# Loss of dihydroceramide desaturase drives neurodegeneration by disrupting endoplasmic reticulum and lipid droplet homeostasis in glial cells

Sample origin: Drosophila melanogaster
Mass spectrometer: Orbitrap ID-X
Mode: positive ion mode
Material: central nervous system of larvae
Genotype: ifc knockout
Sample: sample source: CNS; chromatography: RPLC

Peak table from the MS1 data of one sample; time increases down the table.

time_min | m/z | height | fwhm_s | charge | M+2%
15.56 | 780.024 | 4.1e4 | 6 | - | -
15.56 | 934.533 | 1.8e5 | 9 | - | -
15.56 | 806.492 | 1.2e5 | 10 | - | -
15.56 | 879.524 | 1.0e5 | 10 | 2 | -
15.56 | 958.521 | 9.2e4 | 9 | - | -
15.56 | 859.512 | 7.2e4 | 6 | 1 | -
15.56 | 881.502 | 6.8e4 | 9 | - | -
15.56 | 867.535 | 6.6e4 | 10 | - | -
15.56 | 812.540 | 6.2e4 | 2 | - | -
15.56 | 1173.304 | 5.7e4 | 3 | - | -
15.56 | 1156.324 | 5.1e4 | 6 | - | -
15.56 | 869.034 | 4.5e4 | 9 | - | -
15.56 | 850.545 | 4.5e4 | 9 | - | -
15.56 | 1258.306 | 4.2e4 | 7 | - | -
15.57 | 769.559 | 2.9e5 | 5 | 2 | -
15.57 | 1159.331 | 1.5e5 | 4 | - | -
15.57 | 728.522 | 1.2e5 | 7 | - | -
15.57 | 760.616 | 9.7e4 | 3 | - | -
15.57 | 960.473 | 8.5e4 | 3 | - | -
15.57 | 525.046 | 7.6e4 | 4 | - | -
15.57 | 716.522 | 7.0e4 | 6 | 1 | -
15.57 | 748.575 | 6.2e4 | 3 | - | -
15.57 | 1248.816 | 6.1e4 | 5 | - | -
15.57 | 771.064 | 6.0e4 | 7 | - | -
15.57 | 820.031 | 6.0e4 | 7 | - | -
15.57 | 916.526 | 5.9e4 | 12 | - | -
15.57 | 911.512 | 5.8e4 | 7 | - | -
15.57 | 721.558 | 5.6e4 | 6 | - | -
15.57 | 1202.822 | 5.5e4 | 5 | - | -
15.57 | 1236.825 | 5.5e4 | 4 | - | -
15.57 | 877.518 | 5.4e4 | 1 | - | -
15.57 | 873.705 | 5.2e4 | 4 | - | -
15.57 | 674.511 | 4.2e4 | 3 | - | -
15.58 | 863.647 | 4.4e4 | 9 | - | -
15.58 | 877.262 | 1.6e5 | 6 | - | -
15.58 | 1132.478 | 6.2e4 | 6 | - | -
15.58 | 887.671 | 6.1e4 | 3 | - | -
15.58 | 804.489 | 4.2e4 | 3 | - | -
15.58 | 891.277 | 3.9e4 | 6 | - | -
15.60 | 220.935 | 1.1e5 | 6 | - | -
